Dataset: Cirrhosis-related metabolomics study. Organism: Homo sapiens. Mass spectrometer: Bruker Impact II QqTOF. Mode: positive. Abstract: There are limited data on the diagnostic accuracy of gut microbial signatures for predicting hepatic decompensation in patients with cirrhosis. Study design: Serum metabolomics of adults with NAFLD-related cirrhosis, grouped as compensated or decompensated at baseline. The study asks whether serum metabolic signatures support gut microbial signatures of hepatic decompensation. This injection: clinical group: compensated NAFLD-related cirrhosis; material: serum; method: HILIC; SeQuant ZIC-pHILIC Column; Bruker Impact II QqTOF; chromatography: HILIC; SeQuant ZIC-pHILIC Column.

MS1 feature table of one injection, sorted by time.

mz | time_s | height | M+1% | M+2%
262.988 | 1031 | 7.6e2 | - | -
547.104 | 1034 | 2.5e3 | - | -
788.515 | 1034 | 1.9e3 | - | -
629.106 | 1034 | 1.8e3 | - | -
822.006 | 1034 | 1.8e3 | - | -
624.006 | 1034 | 1.7e3 | - | -
301.093 | 1034 | 1.7e3 | - | -
863.008 | 1034 | 1.4e3 | - | -
665.509 | 1034 | 1.1e3 | - | -
979.006 | 1034 | 1.0e3 | - | -
711.108 | 1034 | 9.1e2 | - | -
781.504 | 1034 | 7.5e2 | - | -
822.510 | 1034 | 6.5e2 | - | -
863.516 | 1034 | 6.4e2 | - | -
986.014 | 1037 | 7.5e2 | - | -
945.514 | 1037 | 6.7e2 | - | -
228.990 | 1037 | 6.1e2 | - | -
736.074 | 1037 | 5.3e2 | - | -
503.006 | 1041 | 1.5e3 | - | -
165.018 | 1041 | 1.0e3 | - | -
714.524 | 1041 | 6.7e2 | - | -
426.996 | 1041 | 4.5e2 | - | -
205.011 | 1044 | 1.3e3 | - | -
948.030 | 1044 | 1.2e3 | - | -
272.012 | 1044 | 9.0e2 | - | -
838.692 | 1044 | 8.7e2 | - | -
861.019 | 1044 | 6.7e2 | - | -
790.002 | 1044 | 5.8e2 | - | -
928.038 | 1044 | 4.4e2 | - | -
960.032 | 1046 | 1.6e3 | - | -
803.529 | 1046 | 1.4e3 | - | -
952.522 | 1046 | 1.4e3 | - | -
811.024 | 1046 | 1.2e3 | - | -
843.363 | 1046 | 1.1e3 | 76 | -
980.375 | 1046 | 1.1e3 | - | -
993.522 | 1046 | 1.1e3 | 157 | -
970.358 | 1046 | 1.0e3 | - | -
590.514 | 1046 | 9.3e2 | - | -
948.362 | 1046 | 9.1e2 | - | -
146.023 | 1046 | 8.2e2 | - | -
268.944 | 1046 | 8.1e2 | - | -
888.691 | 1046 | 7.2e2 | - | -
916.029 | 1046 | 7.2e2 | - | -
788.691 | 1046 | 5.1e2 | - | -
806.353 | 1046 | 5.0e2 | - | -
556.016 | 1049 | 1.8e3 | 44 | -
585.005 | 1049 | 1.4e3 | - | -
667.009 | 1049 | 1.3e3 | - | -
529.035 | 1049 | 1.0e3 | - | -
420.999 | 1049 | 7.3e2 | - | -
433.167 | 1049 | 7.1e2 | - | -
878.531 | 1049 | 7.1e2 | - | -
788.366 | 1049 | 6.9e2 | - | -
597.202 | 1049 | 6.5e2 | - | -
447.028 | 1049 | 6.4e2 | - | -
201.016 | 1049 | 4.5e2 | - | -
186.982 | 1052 | 2.2e3 | - | -
952.375 | 1052 | 2.0e3 | 24 | -
893.025 | 1052 | 1.8e3 | - | -
975.034 | 1052 | 1.7e3 | 88 | -
747.513 | 1052 | 1.6e3 | - | -
269.128 | 1052 | 1.1e3 | - | -
943.364 | 1052 | 1.0e3 | - | -
269.215 | 1052 | 7.9e2 | - | -
861.355 | 1052 | 7.2e2 | - | -
921.032 | 1052 | 6.5e2 | - | -
549.012 | 1052 | 5.9e2 | - | -
980.713 | 1052 | 5.7e2 | - | -
625.995 | 1052 | 5.6e2 | - | -
834.025 | 1052 | 5.3e2 | - | -
104.917 | 1052 | 4.3e2 | - | -
104.983 | 1055 | 2.4e3 | - | -
897.701 | 1055 | 1.8e3 | 100 | -
952.368 | 1055 | 1.7e3 | 28 | -
893.033 | 1055 | 1.7e3 | 83 | -
925.372 | 1055 | 1.5e3 | - | -
980.040 | 1055 | 1.3e3 | - | -
866.029 | 1055 | 1.2e3 | - | -
920.699 | 1055 | 1.2e3 | - | -
952.702 | 1055 | 1.1e3 | 134 | -
815.697 | 1055 | 1.1e3 | 83 | -
515.184 | 1055 | 8.0e2 | - | -
591.003 | 1055 | 7.1e2 | - | -
997.704 | 1055 | 6.6e2 | - | -
596.935 | 1055 | 5.6e2 | - | -
971.030 | 1055 | 4.5e2 | - | -
952.020 | 1058 | 2.6e3 | 58 | -
597.521 | 1058 | 2.5e3 | - | -
870.366 | 1058 | 2.2e3 | - | -
947.700 | 1058 | 2.0e3 | - | -
920.364 | 1058 | 1.8e3 | - | -
865.695 | 1058 | 1.6e3 | - | -
838.359 | 1058 | 1.3e3 | - | -
925.705 | 1058 | 1.0e3 | - | -
915.692 | 1058 | 9.7e2 | - | -
283.020 | 1058 | 9.7e2 | - | -
240.974 | 1058 | 9.7e2 | - | -
529.028 | 1058 | 7.5e2 | - | -
515.313 | 1058 | 6.7e2 | - | -
611.036 | 1058 | 6.1e2 | - | -
